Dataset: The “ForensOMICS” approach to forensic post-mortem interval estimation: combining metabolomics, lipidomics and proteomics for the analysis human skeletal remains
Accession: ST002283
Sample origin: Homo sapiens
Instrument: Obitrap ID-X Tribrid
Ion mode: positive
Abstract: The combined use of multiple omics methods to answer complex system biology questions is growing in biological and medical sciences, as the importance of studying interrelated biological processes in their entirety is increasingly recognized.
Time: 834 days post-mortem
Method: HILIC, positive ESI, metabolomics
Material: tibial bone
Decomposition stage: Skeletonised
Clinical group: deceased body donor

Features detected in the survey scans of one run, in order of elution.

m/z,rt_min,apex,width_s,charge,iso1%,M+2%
557.913,2.96,2.4e5,3,-,-,-
344.242,2.96,2.4e5,5,-,-,-
608.383,2.96,2.3e5,8,-,-,-
624.454,2.96,2.1e5,2,-,-,-
857.596,2.96,2.1e5,2,-,-,-
511.326,2.96,2.1e5,2,-,-,-
578.077,2.96,2.0e5,2,-,-,-
227.186,2.96,1.8e5,5,-,-,-
563.402,2.96,1.8e5,3,-,-,-
799.554,2.96,1.7e5,3,-,-,-
592.752,2.96,1.7e5,3,-,-,-
308.121,2.96,1.7e5,3,-,-,-
327.165,2.96,1.7e5,2,-,-,-
948.716,2.96,1.7e5,7,1,64,-
386.239,2.96,1.7e5,2,-,-,-
351.165,2.96,1.7e5,3,-,-,-
139.123,2.96,1.5e5,3,-,-,-
388.219,2.96,1.5e5,2,-,-,-
272.159,2.96,1.4e5,2,-,-,-
489.313,2.96,1.4e5,4,-,-,-
282.278,2.96,1.4e5,3,-,-,-
482.404,2.96,1.4e5,2,-,-,-
822.070,2.96,1.4e5,5,-,-,-
324.153,2.96,1.3e5,6,-,-,-
371.228,2.96,1.3e5,3,-,-,-
160.096,2.96,1.3e5,4,-,-,-
136.112,2.96,1.2e5,3,-,-,-
298.139,2.96,1.2e5,5,-,-,-
212.102,2.96,1.1e5,2,-,-,-
245.099,2.96,1.1e5,3,-,-,-
293.158,2.96,1.1e5,3,-,-,-
814.574,2.96,1.1e5,19,-,-,-
843.025,2.96,1.1e5,6,-,-,-
305.157,2.96,1.1e5,7,-,-,-
302.170,2.96,1.1e5,4,-,-,-
393.210,2.96,1.0e5,6,-,-,-
183.076,2.96,1.0e5,4,-,-,-
294.142,2.96,9.7e4,6,-,-,-
993.745,2.96,9.5e4,6,-,-,-
536.402,2.96,9.5e4,9,-,-,-
345.173,2.96,9.3e4,3,-,-,-
298.185,2.96,8.8e4,8,-,-,-
226.118,2.96,8.7e4,3,-,-,-
143.117,2.96,8.5e4,3,-,-,-
459.190,2.96,8.5e4,4,-,-,-
901.623,2.96,8.2e4,7,2,139,-
187.107,2.96,8.1e4,5,-,-,-
349.148,2.96,7.7e4,5,-,-,-
524.451,2.96,7.5e4,36,-,-,-
185.128,2.96,7.5e4,5,-,-,-
179.081,2.96,7.2e4,2,-,-,-
784.488,2.96,7.1e4,9,-,-,-
326.170,2.96,7.0e4,10,-,-,-
426.234,2.96,6.8e4,4,-,-,-
254.149,2.96,6.6e4,6,-,-,-
252.095,2.97,1.2e5,4,-,-,-
655.078,2.99,3.9e5,4,3,88,-
313.186,2.99,3.8e5,5,-,-,-
669.753,2.99,2.3e5,2,3,75,-
322.136,2.99,2.3e5,3,-,-,-
777.542,2.99,2.2e5,2,1,50,-
734.520,2.99,2.1e5,3,-,-,-
904.690,2.99,2.1e5,5,-,-,-
835.583,2.99,2.0e5,5,-,-,-
800.057,2.99,1.9e5,2,-,-,-
358.208,2.99,1.8e5,2,-,-,-
992.742,2.99,1.8e5,5,-,-,-
668.480,2.99,1.7e5,2,-,-,-
371.240,2.99,1.6e5,3,-,-,-
951.586,2.99,1.6e5,7,2,137,-
381.213,2.99,1.6e5,7,-,-,-
858.097,2.99,1.6e5,5,-,-,-
309.152,2.99,1.6e5,6,-,-,-
324.116,2.99,1.6e5,4,-,-,-
973.600,2.99,1.5e5,3,2,77,-
879.609,2.99,1.4e5,3,-,-,-
244.226,2.99,1.4e5,3,-,-,-
472.275,2.99,1.4e5,5,-,-,-
239.175,2.99,1.3e5,6,-,-,-
287.170,2.99,1.3e5,6,-,-,-
821.568,2.99,1.2e5,2,-,-,-
421.169,2.99,1.2e5,6,-,-,-
302.134,2.99,1.2e5,3,-,-,-
399.187,2.99,1.2e5,3,-,-,-
474.234,2.99,1.0e5,3,-,-,-
167.106,2.99,1.0e5,2,-,-,-
230.113,2.99,1.0e5,4,-,-,-
494.258,2.99,9.7e4,3,-,-,-
861.667,2.99,9.6e4,9,-,-,-
471.795,2.99,9.2e4,10,-,-,-
209.128,2.99,8.6e4,3,-,-,-
211.143,2.99,8.2e4,4,-,-,-
320.160,2.99,7.1e4,5,-,-,-
328.149,2.99,7.1e4,10,-,-,-
773.615,2.99,6.9e4,5,-,-,-
163.122,2.99,6.9e4,3,-,-,-
921.688,2.99,6.9e4,4,-,-,-
213.086,2.99,6.8e4,7,-,-,-
616.958,2.99,6.8e4,26,-,-,-
389.180,2.99,6.7e4,5,-,-,-
462.290,2.99,6.6e4,4,-,-,-
636.779,2.99,6.5e4,17,-,-,-
335.168,3.00,3.9e5,5,1,14,-
214.118,3.00,2.0e5,4,-,-,-
296.159,3.00,1.9e5,5,-,-,-
335.132,3.00,1.4e5,12,-,-,-
358.244,3.00,6.3e4,2,-,-,-
264.131,3.01,1.5e5,6,-,-,-
143.081,3.01,1.3e5,5,-,-,-
505.274,3.02,2.0e5,3,-,-,-
513.290,3.02,1.5e5,3,-,-,-
343.137,3.02,1.3e5,5,-,-,-
272.123,3.02,7.7e4,6,-,-,-
367.197,3.03,2.4e5,9,-,-,-
384.223,3.03,2.1e5,4,-,-,-
684.428,3.03,2.1e5,5,-,-,-
553.283,3.03,1.9e5,3,1,25,-
299.170,3.03,1.9e5,5,-,-,-
321.153,3.03,1.9e5,4,-,-,-
406.205,3.03,1.9e5,4,-,-,-
670.422,3.03,1.5e5,5,-,-,-
646.467,3.03,1.5e5,4,-,-,-
534.051,3.03,1.2e5,10,-,-,-
339.127,3.03,1.2e5,2,-,-,-
418.264,3.03,1.2e5,4,-,-,-
166.097,3.03,1.1e5,5,-,-,-
359.203,3.03,1.1e5,5,-,-,-
301.186,3.03,1.0e5,3,-,-,-
363.163,3.03,9.8e4,4,-,-,-
601.292,3.03,9.6e4,5,-,-,-
328.115,3.03,8.8e4,10,-,-,-
269.159,3.03,8.3e4,12,-,-,-
385.255,3.03,7.9e4,3,-,-,-
568.733,3.03,7.7e4,18,-,-,-
266.111,3.03,7.7e4,6,-,-,-
858.599,3.03,7.5e4,13,-,-,-
228.097,3.03,7.2e4,9,-,-,-
844.082,3.03,7.1e4,6,-,-,-
357.224,3.03,6.8e4,4,-,-,-
464.633,3.03,6.7e4,6,-,-,-
524.373,3.03,6.4e4,7,-,-,-
273.152,3.05,3.8e5,9,-,-,-
323.132,3.05,3.7e5,3,-,-,-
420.221,3.05,2.3e5,5,-,-,-
748.534,3.05,2.2e5,3,-,-,-
341.181,3.05,1.8e5,5,-,-,-
494.811,3.05,1.6e5,17,-,-,-
304.128,3.05,1.4e5,5,-,-,-
413.239,3.05,9.4e4,4,-,-,-
700.554,3.05,8.0e4,6,-,-,-
374.238,3.05,6.6e4,6,-,-,-
310.175,3.05,6.4e4,4,-,-,-
699.103,3.05,6.4e4,5,3,99,-
425.310,3.05,6.4e4,20,-,-,-
301.150,3.05,2.9e5,5,-,-,-
156.113,3.05,2.2e5,5,-,-,-
703.572,3.05,1.8e5,4,-,-,-
227.102,3.05,1.8e5,5,-,-,-
337.186,3.05,1.5e5,5,-,-,-
186.087,3.05,1.5e5,5,-,-,-
256.128,3.05,1.2e5,8,-,-,-
407.191,3.05,1.1e5,9,-,-,-
244.128,3.05,9.0e4,4,-,-,-
310.138,3.05,8.8e4,6,-,-,-
379.195,3.05,6.7e4,10,-,-,-
139.050,3.05,6.4e4,5,-,-,-
423.184,3.05,6.3e4,6,-,-,-
243.169,3.06,1.7e5,5,-,-,-
346.208,3.06,7.8e4,5,-,-,-
371.326,3.08,2.9e5,5,-,-,-
398.239,3.08,2.1e5,5,-,-,-
298.096,3.08,1.4e5,4,-,-,-
395.191,3.08,9.8e4,4,-,-,-
264.095,3.08,6.8e4,6,-,-,-
355.197,3.09,2.8e5,4,-,-,-
236.127,3.09,2.7e5,7,1,23,-
449.238,3.09,2.4e5,4,-,-,-
335.217,3.09,2.3e5,2,-,-,-
427.218,3.09,2.2e5,4,-,-,-
372.224,3.09,2.1e5,5,-,-,-
622.362,3.09,2.0e5,5,-,-,-
401.202,3.09,1.8e5,6,-,-,-
383.240,3.09,1.8e5,2,-,-,-
297.159,3.09,1.8e5,2,-,-,-
229.118,3.09,1.7e5,5,-,-,-
394.206,3.09,1.6e5,4,-,-,-
242.113,3.09,1.6e5,5,-,-,-
357.212,3.09,1.6e5,7,-,-,-
296.123,3.09,1.5e5,6,-,-,-
340.259,3.09,1.5e5,4,-,-,-
339.202,3.09,1.4e5,4,-,-,-
730.324,3.09,1.3e5,3,-,-,-
258.144,3.09,1.3e5,3,-,-,-
255.133,3.09,1.1e5,3,-,-,-
328.186,3.09,1.1e5,5,-,-,-
201.123,3.09,1.1e5,5,-,-,-
483.877,3.09,1.0e5,11,-,-,-
268.128,3.09,1.0e5,6,-,-,-
230.174,3.09,9.7e4,7,-,-,-
312.154,3.09,8.7e4,6,-,-,-
275.123,3.09,8.3e4,3,-,-,-
180.101,3.09,8.2e4,5,-,-,-
218.117,3.09,8.1e4,2,-,-,-
274.139,3.09,7.2e4,4,-,-,-
271.139,3.09,7.1e4,2,-,-,-
258.108,3.09,6.8e4,14,-,-,-
151.122,3.09,6.8e4,5,-,-,-
497.270,3.09,6.3e4,3,-,-,-
313.150,3.10,2.2e5,5,-,-,-
127.123,3.10,1.5e5,5,-,-,-
295.139,3.10,1.1e5,3,-,-,-
666.389,3.10,1.0e5,5,-,-,-
269.112,3.10,7.8e4,5,-,-,-
199.071,3.10,7.0e4,10,-,-,-
140.070,3.11,2.5e5,4,-,-,-
136.112,3.11,1.6e5,5,-,-,-
173.460,3.11,1.5e5,5,-,-,-
261.095,3.11,1.4e5,3,-,-,-
157.097,3.11,1.4e5,6,-,-,-
239.113,3.11,8.8e4,3,-,-,-
222.087,3.11,7.2e4,4,-,-,-
167.081,3.12,3.2e5,5,-,-,-
112.075,3.12,3.0e5,3,-,-,-
399.223,3.12,1.9e5,4,-,-,-
149.070,3.12,1.5e5,6,-,-,-
306.105,3.12,1.3e5,3,-,-,-
108.044,3.12,1.3e5,3,-,-,-
213.123,3.12,1.1e5,5,-,-,-
151.050,3.12,1.0e5,3,-,-,-
485.260,3.12,9.9e4,3,-,-,-
421.205,3.12,9.2e4,4,-,-,-
268.165,3.12,8.3e4,6,-,-,-
153.065,3.12,7.4e4,5,-,-,-
120.080,3.12,6.4e4,8,-,-,-
138.055,3.12,6.4e4,7,-,-,-
111.055,3.12,6.4e4,4,-,-,-
408.251,3.12,6.4e4,6,-,-,-
490.285,3.13,3.4e5,4,1,21,-
534.310,3.13,2.7e5,5,-,-,-
578.337,3.13,2.2e5,5,1,27,-
110.060,3.13,1.7e5,4,-,-,-
192.138,3.13,1.6e5,6,-,-,-
141.065,3.13,1.0e5,6,-,-,-
452.277,3.13,9.4e4,5,-,-,-
195.112,3.13,8.9e4,5,-,-,-
710.415,3.13,8.4e4,4,-,-,-
152.070,3.13,7.2e4,5,-,-,-
113.070,3.13,7.1e4,8,-,-,-
140.143,3.13,6.5e4,3,-,-,-
329.181,3.13,6.5e4,5,-,-,-
222.148,3.14,3.8e5,3,-,-,-
224.100,3.14,2.7e5,4,-,-,-
204.134,3.14,2.1e5,4,-,-,-
185.091,3.14,1.6e5,6,-,-,-
202.118,3.14,1.0e5,4,-,-,-
236.164,3.14,7.8e4,3,-,-,-
158.081,3.14,6.5e4,19,-,-,-
181.058,3.15,3.8e5,4,-,-,-
446.259,3.15,3.6e5,5,1,19,-
184.107,3.15,2.3e5,5,-,-,-
142.049,3.15,1.5e5,5,-,-,-
225.159,3.15,9.3e4,8,-,-,-
474.290,3.15,9.2e4,4,-,-,-
430.264,3.15,7.8e4,6,-,-,-
496.303,3.15,7.0e4,6,2,48,-
213.170,3.16,1.0e5,3,-,-,-
287.111,3.16,9.9e4,4,-,-,-
292.211,3.16,9.6e4,5,-,-,-
125.107,3.16,9.6e4,6,-,-,-
100.075,3.16,7.2e4,12,-,-,-
269.124,3.17,2.2e5,5,-,-,-
144.065,3.17,7.1e4,8,-,-,-
252.097,3.17,6.5e4,8,-,-,-
265.129,3.18,2.2e5,5,-,-,-
130.133,3.18,2.1e5,5,-,-,-
196.096,3.18,1.2e5,5,-,-,-
226.081,3.18,7.0e4,7,-,-,-
383.229,3.18,6.6e4,8,-,-,-
125.070,3.18,6.4e4,10,-,-,-
314.170,3.19,2.7e5,5,-,-,-
302.134,3.20,3.9e5,5,1,14,-
402.233,3.20,3.7e5,6,1,21,-
128.143,3.20,3.2e5,3,-,-,-
128.070,3.20,2.2e5,5,-,-,-
419.315,3.20,1.7e5,19,-,-,-
240.133,3.20,1.5e5,7,-,-,-
211.143,3.20,1.2e5,4,-,-,-
239.138,3.20,1.1e5,5,-,-,-
270.108,3.20,1.0e5,5,-,-,-
286.175,3.20,9.8e4,4,-,-,-
235.180,3.20,9.8e4,3,-,-,-
121.966,3.20,8.9e4,20,-,-,-
288.154,3.20,8.7e4,6,-,-,-
209.091,3.20,8.6e4,8,-,-,-
149.023,3.20,7.9e4,51,-,-,-
178.122,3.20,7.8e4,11,-,-,-
598.084,3.20,7.6e4,5,-,-,-
336.152,3.20,7.5e4,5,-,-,-
651.455,3.20,7.0e4,8,-,-,-
215.102,3.20,6.4e4,5,-,-,-
358.207,3.21,2.7e5,5,1,18,-
341.181,3.21,1.2e5,6,-,-,-
241.129,3.21,1.1e5,21,-,-,-
132.101,3.21,1.1e5,4,-,-,-
229.154,3.22,1.8e5,4,-,-,-
115.123,3.22,1.5e5,4,-,-,-
331.149,3.22,7.6e4,4,-,-,-
398.239,3.22,7.5e4,6,-,-,-
410.170,3.22,6.7e4,4,-,-,-
385.208,3.23,1.4e5,8,-,-,-
328.149,3.23,1.2e5,4,-,-,-
270.217,3.24,1.6e5,5,-,-,-
227.211,3.24,1.4e5,5,-,-,-
187.107,3.24,1.3e5,5,-,-,-
122.096,3.24,1.3e5,4,-,-,-
148.112,3.25,2.1e5,4,-,-,-
140.070,3.25,1.5e5,5,-,-,-
243.181,3.25,1.0e5,3,-,-,-
209.139,3.25,7.5e4,6,-,-,-
228.133,3.26,2.7e5,5,-,-,-
336.166,3.26,1.5e5,5,-,-,-
564.265,3.26,1.4e5,5,1,41,-
129.065,3.26,1.2e5,7,-,-,-
112.075,3.26,8.1e4,8,-,-,-
146.117,3.26,7.7e4,4,-,-,-
204.086,3.26,6.8e4,12,-,-,-
578.187,3.27,1.3e5,7,-,-,-
128.118,3.27,6.3e4,5,-,-,-
142.122,3.28,2.0e5,4,-,-,-
196.107,3.28,1.9e5,6,-,-,-
236.100,3.28,1.5e5,4,-,-,-
201.975,3.28,1.3e5,15,-,-,-
280.128,3.28,7.9e4,5,-,-,-
258.099,3.28,6.8e4,8,-,-,-
159.091,3.28,6.5e4,6,-,-,-
316.149,3.29,2.5e5,4,1,16,-
297.154,3.29,2.2e5,4,-,-,-
137.107,3.29,2.2e5,3,-,-,-
314.180,3.29,1.5e5,4,-,-,-
131.081,3.29,1.4e5,5,-,-,-
475.218,3.29,1.4e5,5,1,20,-
127.050,3.29,1.2e5,5,-,-,-
397.280,3.29,1.1e5,4,-,-,-
414.198,3.29,1.1e5,5,-,-,-
151.122,3.29,9.9e4,4,-,-,-
259.176,3.29,8.8e4,5,-,-,-
443.249,3.29,8.8e4,5,-,-,-
183.091,3.29,8.7e4,3,-,-,-
203.970,3.29,6.5e4,13,-,-,-
117.102,3.29,6.3e4,5,-,-,-
149.107,3.31,9.0e4,4,-,-,-
154.068,3.31,8.0e4,3,-,-,-
118.122,3.32,3.7e5,4,1,7,-
156.113,3.32,3.3e5,4,-,-,-
190.097,3.32,1.9e5,4,-,-,-
306.144,3.32,1.3e5,5,-,-,-
144.101,3.32,1.2e5,6,-,-,-
143.081,3.32,1.0e5,6,-,-,-
312.154,3.32,9.3e4,6,-,-,-
295.139,3.32,7.4e4,5,-,-,-
405.179,3.32,7.1e4,6,-,-,-
299.170,3.33,1.2e5,6,-,-,-
178.078,3.34,1.4e5,8,-,-,-
418.144,3.34,1.3e5,7,-,-,-
134.096,3.34,1.1e5,4,-,-,-
157.097,3.34,1.1e5,12,-,-,-
546.487,3.34,1.0e5,5,1,37,-
159.112,3.35,1.7e5,4,-,-,-
116.107,3.35,1.2e5,4,-,-,-
225.123,3.36,8.4e4,9,-,-,-
185.091,3.37,3.7e5,4,-,-,-
276.107,3.37,1.6e5,5,-,-,-
257.112,3.37,1.3e5,5,-,-,-
327.165,3.37,1.2e5,8,-,-,-
111.091,3.37,1.1e5,9,-,-,-
231.170,3.37,9.7e4,5,-,-,-
170.128,3.37,8.0e4,5,-,-,-
496.276,3.37,6.5e4,5,-,-,-
355.161,3.38,2.4e5,6,1,18,-
253.127,3.38,1.5e5,7,-,-,-
339.165,3.38,8.3e4,6,-,-,-
226.118,3.38,6.9e4,9,-,-,-
128.070,3.39,1.5e5,5,-,-,-
313.186,3.39,9.6e4,6,-,-,-
296.160,3.39,7.0e4,5,-,-,-
213.123,3.40,3.7e5,11,-,-,-
455.261,3.40,2.8e5,3,-,-,-
270.144,3.40,2.7e5,5,-,-,-
384.224,3.40,2.1e5,5,-,-,-
342.165,3.40,1.4e5,5,-,-,-
335.170,3.40,1.3e5,6,-,-,-
287.171,3.40,1.3e5,3,-,-,-
406.206,3.40,1.3e5,4,-,-,-
568.399,3.40,1.2e5,4,-,-,-
209.101,3.40,1.2e5,4,-,-,-
578.412,3.40,1.1e5,10,-,-,-
332.228,3.40,1.1e5,2,-,-,-
367.197,3.40,1.0e5,6,-,-,-
309.153,3.40,1.0e5,3,-,-,-
298.185,3.40,9.7e4,3,-,-,-
